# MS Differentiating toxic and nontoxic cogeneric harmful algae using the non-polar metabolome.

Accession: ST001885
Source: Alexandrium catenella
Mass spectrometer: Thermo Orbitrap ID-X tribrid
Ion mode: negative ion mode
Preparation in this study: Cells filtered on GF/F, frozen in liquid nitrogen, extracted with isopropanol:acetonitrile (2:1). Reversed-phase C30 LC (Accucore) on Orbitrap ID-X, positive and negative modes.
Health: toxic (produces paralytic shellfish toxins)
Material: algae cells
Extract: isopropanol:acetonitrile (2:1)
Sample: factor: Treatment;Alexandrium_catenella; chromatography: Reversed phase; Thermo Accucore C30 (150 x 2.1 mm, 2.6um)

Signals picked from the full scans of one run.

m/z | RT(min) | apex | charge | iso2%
218.989 | 5.13 | 9.4e4 | - | -
401.005 | 5.13 | 9.3e4 | - | -
451.002 | 5.13 | 8.5e4 | - | -
435.007 | 5.13 | 8.0e4 | - | -
383.014 | 5.13 | 8.0e4 | - | -
797.499 | 5.14 | 1.4e5 | 1 | -
469.030 | 5.14 | 1.2e5 | - | -
799.482 | 5.14 | 9.3e4 | 1 | -
981.524 | 5.15 | 9.7e4 | 1 | -
708.539 | 5.16 | 1.4e5 | 1 | -
273.017 | 5.16 | 1.0e5 | - | -
640.552 | 5.16 | 9.4e4 | - | -
351.008 | 5.16 | 9.1e4 | - | -
769.547 | 5.17 | 4.1e5 | 1 | 13
951.591 | 5.17 | 2.3e5 | - | -
1012.710 | 5.18 | 2.9e5 | 1 | 26
368.998 | 5.18 | 7.6e4 | - | -
291.008 | 5.19 | 1.8e5 | - | -
706.524 | 5.19 | 8.9e4 | - | -
795.563 | 5.20 | 2.3e5 | 1 | -
695.504 | 5.20 | 2.2e5 | 1 | -
952.595 | 5.20 | 1.5e5 | - | -
467.014 | 5.20 | 1.0e5 | - | -
1227.670 | 5.20 | 9.1e4 | 1 | -
1086.648 | 5.22 | 2.5e5 | 1 | 30
1154.636 | 5.22 | 7.9e4 | - | -
749.534 | 5.23 | 3.0e5 | 1 | -
1008.632 | 5.23 | 7.7e4 | - | -
638.536 | 5.24 | 9.6e4 | 1 | -
940.645 | 5.25 | 3.0e5 | 1 | 28
1066.655 | 5.25 | 1.6e5 | 1 | 39
571.497 | 5.25 | 1.1e5 | 1 | 39
1161.820 | 5.25 | 1.0e5 | 1 | -
828.578 | 5.25 | 9.8e4 | - | -
511.485 | 5.25 | 9.2e4 | - | -
891.600 | 5.25 | 8.1e4 | - | -
1856.349 | 5.26 | 3.6e5 | 1 | 101
635.489 | 5.26 | 3.3e5 | 1 | -
1541.166 | 5.26 | 8.7e4 | 1 | -
1253.974 | 5.26 | 2.3e5 | 1 | 42
411.384 | 5.26 | 1.5e5 | 1 | -
1279.973 | 5.26 | 1.1e5 | 1 | -
551.034 | 5.26 | 7.7e4 | - | -
1177.724 | 5.27 | 3.3e5 | 1 | 35
1490.058 | 5.27 | 1.5e5 | 1 | 100
969.557 | 5.28 | 1.0e5 | 1 | -
764.581 | 5.29 | 4.7e5 | 1 | 12
1544.022 | 5.29 | 3.8e5 | 1 | 65
1859.205 | 5.29 | 3.0e5 | 1 | 101
173.435 | 5.29 | 1.2e5 | - | -
691.021 | 5.29 | 8.5e4 | - | -
1684.083 | 5.31 | 1.7e5 | 1 | 70
746.488 | 5.31 | 1.4e5 | - | -
1132.826 | 5.32 | 2.2e5 | 1 | 33
943.501 | 5.33 | 3.1e5 | 1 | 44
705.512 | 5.33 | 1.8e5 | 1 | -
1836.063 | 5.33 | 9.0e4 | 1 | -
1069.666 | 5.34 | 4.5e5 | 1 | 17
664.309 | 5.34 | 1.7e5 | - | -
773.500 | 5.35 | 1.2e5 | 1 | -
1085.530 | 5.35 | 7.7e4 | 1 | -
1089.504 | 5.36 | 1.6e5 | 1 | 45
1012.710 | 5.36 | 8.0e4 | 1 | -
676.513 | 5.37 | 1.7e5 | 1 | -
722.503 | 5.37 | 1.6e5 | 1 | -
1403.848 | 5.37 | 1.3e5 | 1 | 43
775.558 | 5.38 | 4.5e5 | 1 | -
843.545 | 5.38 | 1.3e5 | 1 | -
598.497 | 5.38 | 1.2e5 | - | -
905.652 | 5.38 | 4.2e5 | 1 | 21
900.658 | 5.38 | 3.8e5 | 1 | 21
1878.054 | 5.38 | 3.6e5 | 1 | -
1354.006 | 5.38 | 2.2e5 | 1 | 50
570.510 | 5.38 | 1.4e5 | 1 | -
993.560 | 5.38 | 8.3e4 | - | -
685.505 | 5.39 | 4.1e5 | 1 | -
675.476 | 5.39 | 3.8e5 | 1 | 34
796.503 | 5.39 | 2.1e5 | - | -
843.489 | 5.39 | 1.4e5 | 1 | -
800.626 | 5.39 | 9.8e4 | - | -
929.493 | 5.40 | 1.6e5 | 1 | -
667.515 | 5.40 | 8.5e4 | - | -
1608.035 | 5.40 | 8.5e4 | - | -
168.836 | 5.41 | 1.0e5 | - | -
895.577 | 5.42 | 4.0e5 | 1 | -
817.561 | 5.42 | 2.9e5 | - | -
986.513 | 5.42 | 1.7e5 | 1 | -
941.567 | 5.42 | 1.5e5 | 1 | -
923.506 | 5.42 | 1.5e5 | 1 | -
1040.513 | 5.42 | 1.5e5 | - | -
1752.117 | 5.42 | 1.3e5 | 1 | 75
1024.529 | 5.42 | 1.2e5 | - | -
895.510 | 5.42 | 1.1e5 | - | -
975.533 | 5.42 | 9.1e4 | - | -
174.828 | 5.42 | 8.5e4 | - | -
915.551 | 5.43 | 4.8e5 | 1 | 27
992.508 | 5.43 | 3.7e5 | 1 | -
731.518 | 5.43 | 3.2e5 | 1 | -
1849.048 | 5.43 | 3.1e5 | 1 | 59
818.564 | 5.43 | 3.0e5 | 1 | -
170.833 | 5.43 | 2.0e5 | - | -
1848.048 | 5.43 | 1.4e5 | - | -
1609.041 | 5.43 | 1.3e5 | - | -
1869.055 | 5.43 | 1.2e5 | - | -
172.830 | 5.43 | 1.0e5 | - | -
1908.063 | 5.43 | 9.6e4 | 1 | -
1748.081 | 5.43 | 9.3e4 | 1 | -
1680.092 | 5.43 | 8.1e4 | 1 | -
173.436 | 5.44 | 2.0e5 | - | -
1163.709 | 5.44 | 1.5e5 | 1 | -
1013.514 | 5.44 | 1.2e5 | 1 | -
295.001 | 5.44 | 8.1e4 | - | -
1726.100 | 5.45 | 3.4e5 | 1 | 79
1892.072 | 5.45 | 1.7e5 | 1 | -
968.514 | 5.45 | 8.8e4 | - | -
533.043 | 5.45 | 8.1e4 | - | -
1059.494 | 5.46 | 2.5e5 | 1 | -
971.665 | 5.46 | 2.3e5 | - | -
923.515 | 5.46 | 1.1e5 | 1 | -
691.501 | 5.46 | 1.0e5 | - | -
565.011 | 5.46 | 9.5e4 | - | -
1000.537 | 5.46 | 8.4e4 | - | -
999.534 | 5.46 | 8.2e4 | - | -
1061.623 | 5.46 | 7.8e4 | - | -
858.595 | 5.47 | 1.7e5 | 1 | -
1289.905 | 5.47 | 1.4e5 | 1 | -
507.443 | 5.47 | 1.1e5 | - | -
993.510 | 5.47 | 8.8e4 | - | -
1650.064 | 5.47 | 7.9e4 | - | -
383.014 | 5.47 | 7.6e4 | - | -
1378.044 | 5.48 | 2.3e5 | 1 | 41
1634.066 | 5.48 | 1.7e5 | - | -
952.545 | 5.48 | 1.3e5 | - | -
1352.029 | 5.48 | 1.2e5 | - | -
1045.681 | 5.48 | 1.2e5 | 1 | -
1163.381 | 5.48 | 1.0e5 | - | -
1641.061 | 5.48 | 8.7e4 | - | -
200.859 | 5.48 | 8.4e4 | - | -
981.523 | 5.49 | 2.8e5 | 1 | -
1380.022 | 5.49 | 1.6e5 | 1 | -
887.626 | 5.49 | 1.2e5 | 1 | -
937.549 | 5.49 | 1.1e5 | - | -
647.014 | 5.49 | 8.4e4 | - | -
629.024 | 5.49 | 8.1e4 | - | -
299.099 | 5.50 | 4.0e5 | - | -
837.568 | 5.50 | 2.8e5 | 1 | -
822.519 | 5.50 | 2.0e5 | - | -
1027.566 | 5.50 | 1.6e5 | 1 | -
954.516 | 5.50 | 1.3e5 | - | -
1432.036 | 5.50 | 1.2e5 | 1 | -
368.998 | 5.50 | 8.4e4 | - | -
1053.582 | 5.50 | 8.2e4 | 1 | -
1406.038 | 5.50 | 3.8e5 | 1 | 48
1618.037 | 5.50 | 1.8e5 | 1 | 72
300.992 | 5.50 | 1.1e5 | - | -
593.082 | 5.50 | 1.0e5 | - | -
351.008 | 5.50 | 9.8e4 | - | -
1405.041 | 5.50 | 9.4e4 | - | -
1019.501 | 5.50 | 9.1e4 | - | -
218.989 | 5.50 | 8.8e4 | - | -
213.015 | 5.50 | 8.1e4 | - | -
1025.550 | 5.51 | 1.0e5 | 1 | -
769.547 | 5.52 | 7.7e4 | - | -
881.575 | 5.53 | 1.1e5 | - | -
1020.503 | 5.53 | 7.8e4 | - | -
248.961 | 5.54 | 4.0e5 | - | -
345.104 | 5.54 | 2.0e5 | - | -
809.579 | 5.54 | 1.3e5 | 1 | -
595.541 | 5.54 | 9.7e4 | 1 | -
1009.555 | 5.55 | 1.9e5 | 1 | -
433.048 | 5.55 | 7.9e4 | - | -
447.027 | 5.56 | 1.0e5 | - | -
991.580 | 5.56 | 8.0e4 | 1 | -
384.935 | 5.56 | 7.7e4 | - | -
401.005 | 5.57 | 8.5e4 | - | -
220.984 | 5.57 | 7.8e4 | - | -
515.016 | 5.57 | 7.8e4 | - | -
771.563 | 5.58 | 3.2e5 | 1 | -
969.550 | 5.59 | 3.0e5 | 1 | -
1035.532 | 5.59 | 1.2e5 | 1 | -
583.038 | 5.59 | 9.9e4 | - | -
405.071 | 5.59 | 8.5e4 | - | -
798.582 | 5.59 | 7.8e4 | - | -
264.991 | 5.59 | 7.8e4 | - | -
259.002 | 5.60 | 1.4e5 | - | -
212.911 | 5.60 | 1.4e5 | - | -
759.488 | 5.60 | 1.1e5 | - | -
597.017 | 5.60 | 8.4e4 | - | -
855.582 | 5.60 | 7.7e4 | - | -
696.471 | 5.61 | 1.7e5 | - | -
628.484 | 5.62 | 4.1e5 | 1 | -
691.500 | 5.62 | 3.7e5 | 1 | -
787.594 | 5.62 | 3.0e5 | 1 | -
789.565 | 5.62 | 2.7e5 | 1 | -
645.495 | 5.62 | 1.2e5 | 1 | -
1153.942 | 5.62 | 1.2e5 | 1 | -
254.987 | 5.62 | 8.8e4 | - | -
677.572 | 5.62 | 8.0e4 | - | -
1179.958 | 5.62 | 2.9e5 | 1 | 29
797.579 | 5.62 | 1.8e5 | - | -
483.009 | 5.62 | 9.7e4 | - | -
194.989 | 5.62 | 8.9e4 | - | -
351.007 | 5.62 | 8.3e4 | - | -
531.027 | 5.62 | 8.0e4 | - | -
953.529 | 5.63 | 4.3e5 | 1 | 21
1178.961 | 5.63 | 9.0e4 | - | -
497.025 | 5.64 | 7.7e4 | - | -
805.620 | 5.65 | 2.6e5 | 1 | -
1088.664 | 5.65 | 1.9e5 | 1 | 26
942.660 | 5.65 | 1.8e5 | - | -
821.579 | 5.65 | 1.2e5 | - | -
1010.648 | 5.65 | 9.7e4 | - | -
796.566 | 5.65 | 9.1e4 | - | -
533.043 | 5.65 | 8.4e4 | - | -
899.533 | 5.65 | 8.0e4 | 1 | -
1231.973 | 5.66 | 3.9e5 | 1 | 37
1204.977 | 5.66 | 2.7e5 | - | -
1011.571 | 5.66 | 2.6e5 | 1 | -
986.558 | 5.66 | 1.5e5 | 1 | -
1121.695 | 5.66 | 1.5e5 | 1 | -
1039.566 | 5.66 | 7.6e4 | - | -
611.489 | 5.67 | 4.1e5 | 1 | -
1047.548 | 5.67 | 1.8e5 | 1 | 32
847.538 | 5.67 | 1.6e5 | 1 | -
174.956 | 5.67 | 1.6e5 | - | -
970.527 | 5.67 | 1.3e5 | - | -
981.524 | 5.68 | 4.3e5 | 1 | -
293.176 | 5.68 | 3.9e5 | 1 | -
970.563 | 5.68 | 3.7e5 | 1 | -
745.578 | 5.68 | 3.1e5 | 1 | -
795.563 | 5.68 | 1.8e5 | - | -
975.944 | 5.68 | 1.8e5 | 1 | -
703.494 | 5.68 | 1.4e5 | 1 | -
601.460 | 5.68 | 1.1e5 | - | -
945.649 | 5.68 | 1.1e5 | 1 | -
226.995 | 5.68 | 1.0e5 | - | -
1230.976 | 5.68 | 9.8e4 | - | -
665.409 | 5.68 | 9.6e4 | - | -
949.678 | 5.68 | 9.6e4 | - | -
1061.623 | 5.68 | 9.3e4 | - | -
241.218 | 5.68 | 9.1e4 | - | -
1079.683 | 5.68 | 8.8e4 | 1 | -
943.664 | 5.68 | 8.7e4 | - | -
993.560 | 5.69 | 2.4e5 | 1 | -
1161.820 | 5.69 | 1.8e5 | 1 | 40
397.889 | 5.69 | 1.7e5 | - | -
405.017 | 5.69 | 1.6e5 | - | -
681.531 | 5.69 | 1.2e5 | 1 | -
981.560 | 5.69 | 1.2e5 | 1 | -
955.535 | 5.69 | 1.1e5 | - | -
975.694 | 5.69 | 9.0e4 | - | -
541.488 | 5.69 | 9.0e4 | - | -
415.021 | 5.69 | 8.0e4 | - | -
685.486 | 5.69 | 8.0e4 | - | -
921.575 | 5.69 | 7.9e4 | - | -
316.948 | 5.69 | 7.7e4 | - | -
1018.530 | 5.70 | 4.7e5 | 1 | 19
969.561 | 5.70 | 2.9e5 | - | -
593.487 | 5.70 | 2.5e5 | 1 | -
971.665 | 5.70 | 2.0e5 | 1 | -
564.408 | 5.70 | 1.6e5 | - | -
1086.783 | 5.70 | 1.2e5 | 1 | -
276.992 | 5.70 | 1.1e5 | - | -
1114.657 | 5.70 | 1.1e5 | - | -
849.577 | 5.70 | 9.3e4 | - | -
499.020 | 5.70 | 8.2e4 | - | -
727.507 | 5.70 | 7.9e4 | - | -
529.031 | 5.70 | 7.9e4 | - | -
983.684 | 5.70 | 7.8e4 | - | -
639.477 | 5.71 | 4.7e5 | 1 | -
595.542 | 5.71 | 3.4e5 | 1 | -
1374.010 | 5.71 | 3.3e5 | 1 | 50
542.491 | 5.71 | 2.3e5 | - | -
547.399 | 5.71 | 1.2e5 | - | -
451.039 | 5.71 | 1.1e5 | - | -
479.090 | 5.71 | 9.1e4 | - | -
896.509 | 5.72 | 4.6e5 | 1 | -
565.405 | 5.72 | 2.5e5 | 1 | -
591.404 | 5.72 | 2.3e5 | 1 | -
722.487 | 5.72 | 1.4e5 | - | -
368.999 | 5.72 | 1.1e5 | - | -
1460.000 | 5.72 | 1.1e5 | 1 | 71
1054.581 | 5.72 | 9.5e4 | - | -
590.408 | 5.72 | 9.0e4 | - | -
209.004 | 5.72 | 9.0e4 | - | -
192.989 | 5.73 | 1.5e5 | - | -
1113.654 | 5.73 | 1.3e5 | - | -
417.017 | 5.73 | 9.6e4 | - | -
351.008 | 5.73 | 9.4e4 | - | -
883.479 | 5.73 | 8.8e4 | - | -
1053.582 | 5.73 | 7.8e4 | - | -
1742.019 | 5.74 | 1.8e5 | 1 | 104
963.499 | 5.74 | 9.4e4 | - | -
1674.920 | 5.74 | 9.8e4 | - | -
1806.053 | 5.74 | 9.1e4 | 1 | -
769.474 | 5.74 | 7.9e4 | - | -
883.577 | 5.75 | 2.5e5 | 1 | -
742.530 | 5.75 | 8.6e4 | - | -
961.496 | 5.76 | 4.3e5 | 1 | 23
1054.529 | 5.76 | 3.9e5 | 1 | 12
1000.529 | 5.76 | 2.6e5 | 1 | -
1095.523 | 5.76 | 1.9e5 | 1 | -
976.512 | 5.76 | 1.9e5 | 1 | -
1007.485 | 5.76 | 1.7e5 | 1 | 40
929.567 | 5.76 | 1.6e5 | 1 | -
1991.070 | 5.76 | 1.3e5 | 1 | 51
1080.556 | 5.76 | 1.3e5 | 1 | -
1121.520 | 5.76 | 1.2e5 | - | -
1042.502 | 5.76 | 8.5e4 | - | -
691.501 | 5.77 | 1.2e5 | - | -
905.652 | 5.77 | 9.8e4 | 1 | -
1038.546 | 5.77 | 9.7e4 | 1 | -
628.552 | 5.77 | 8.8e4 | - | -
1115.540 | 5.78 | 1.8e5 | 1 | 30
1672.914 | 5.78 | 1.3e5 | 1 | -
1133.531 | 5.78 | 1.2e5 | 1 | -
1148.549 | 5.78 | 9.3e4 | - | -
1896.084 | 5.78 | 9.2e4 | 1 | -
1014.726 | 5.78 | 8.3e4 | 1 | -
1197.543 | 5.78 | 7.9e4 | 1 | -
1119.515 | 5.79 | 3.3e5 | 1 | -
955.583 | 5.79 | 2.0e5 | 1 | -
1187.503 | 5.79 | 1.0e5 | 1 | -
1084.469 | 5.79 | 7.8e4 | - | -
909.593 | 5.80 | 4.0e5 | 1 | 20
200.859 | 5.80 | 1.3e5 | - | -
1083.533 | 5.80 | 1.2e5 | 1 | -
937.534 | 5.80 | 7.7e4 | - | -
1909.062 | 5.81 | 1.3e5 | 1 | -
931.667 | 5.81 | 1.1e5 | 1 | -
988.710 | 5.82 | 2.7e5 | 1 | 19
825.604 | 5.82 | 1.2e5 | 1 | -
757.543 | 5.82 | 1.2e5 | - | -
825.531 | 5.82 | 1.0e5 | - | -
1179.553 | 5.82 | 8.5e4 | 1 | -
724.519 | 5.83 | 2.4e5 | 1 | -
678.529 | 5.83 | 1.9e5 | 1 | -
989.490 | 5.84 | 9.6e4 | 1 | -
1906.049 | 5.84 | 9.5e4 | 1 | -
923.504 | 5.84 | 7.9e4 | - | -
749.499 | 5.85 | 2.8e5 | 1 | -
1020.676 | 5.86 | 1.7e5 | 1 | 40
801.574 | 5.86 | 1.2e5 | - | -
1009.555 | 5.87 | 7.8e4 | 1 | -
987.561 | 5.88 | 1.7e5 | 1 | -
1045.680 | 5.88 | 8.1e4 | - | -
680.515 | 5.89 | 1.3e5 | - | -
1303.817 | 5.89 | 9.3e4 | 1 | -
1662.872 | 5.89 | 8.0e4 | 1 | -
836.313 | 5.89 | 7.8e4 | - | -
1086.518 | 5.90 | 2.3e5 | 1 | 21
156.981 | 5.90 | 2.0e5 | - | -
1008.502 | 5.90 | 1.2e5 | 1 | -
970.528 | 5.90 | 1.1e5 | - | -
316.948 | 5.90 | 9.1e4 | - | -
926.673 | 5.90 | 9.1e4 | - | -
384.935 | 5.90 | 8.7e4 | - | -
895.577 | 5.90 | 7.7e4 | - | -
159.975 | 5.91 | 4.3e5 | - | -
999.697 | 5.92 | 2.1e5 | 1 | 23
397.889 | 5.92 | 1.1e5 | - | -
1025.713 | 5.92 | 8.6e4 | - | -
811.594 | 5.93 | 2.5e5 | 1 | -
707.527 | 5.93 | 1.8e5 | 1 | -
337.029 | 5.93 | 1.0e5 | - | -
305.023 | 5.93 | 9.0e4 | - | -
452.923 | 5.93 | 7.8e4 | - | -
1100.799 | 5.94 | 1.3e5 | 1 | -
672.871 | 5.94 | 9.6e4 | 2 | -
1368.731 | 5.95 | 2.2e5 | 1 | 28
883.524 | 5.95 | 1.5e5 | 1 | -
1069.613 | 5.95 | 8.3e4 | 1 | -
997.555 | 5.96 | 3.8e5 | 1 | 23
509.459 | 5.96 | 2.3e5 | 1 | -
226.995 | 5.96 | 1.2e5 | - | -
320.998 | 5.96 | 8.0e4 | - | -
1027.566 | 5.97 | 2.1e5 | 1 | -
969.524 | 5.97 | 1.8e5 | - | -
1013.575 | 5.97 | 8.3e4 | - | -
997.579 | 5.98 | 1.3e5 | - | -
735.578 | 5.98 | 1.1e5 | - | -
1071.682 | 5.99 | 2.6e5 | 1 | 26
487.020 | 5.99 | 1.4e5 | - | -
977.490 | 5.99 | 9.8e4 | 1 | -
194.989 | 6.00 | 9.3e4 | - | -
1043.683 | 6.02 | 1.1e5 | 1 | -
569.022 | 6.02 | 1.0e5 | - | -
667.515 | 6.03 | 2.2e5 | 1 | -
985.548 | 6.03 | 1.6e5 | 1 | 60
212.911 | 6.03 | 1.6e5 | - | -
1131.552 | 6.03 | 1.3e5 | 1 | -
1145.567 | 6.03 | 8.6e4 | - | -
485.005 | 6.03 | 7.7e4 | - | -
986.541 | 6.04 | 1.0e5 | 1 | 62
505.011 | 6.04 | 1.0e5 | - | -
370.994 | 6.04 | 7.8e4 | - | -
351.008 | 6.05 | 9.0e4 | - | -
1205.755 | 6.05 | 8.9e4 | 1 | -
1193.746 | 6.05 | 8.4e4 | - | -
226.995 | 6.06 | 9.9e4 | - | -
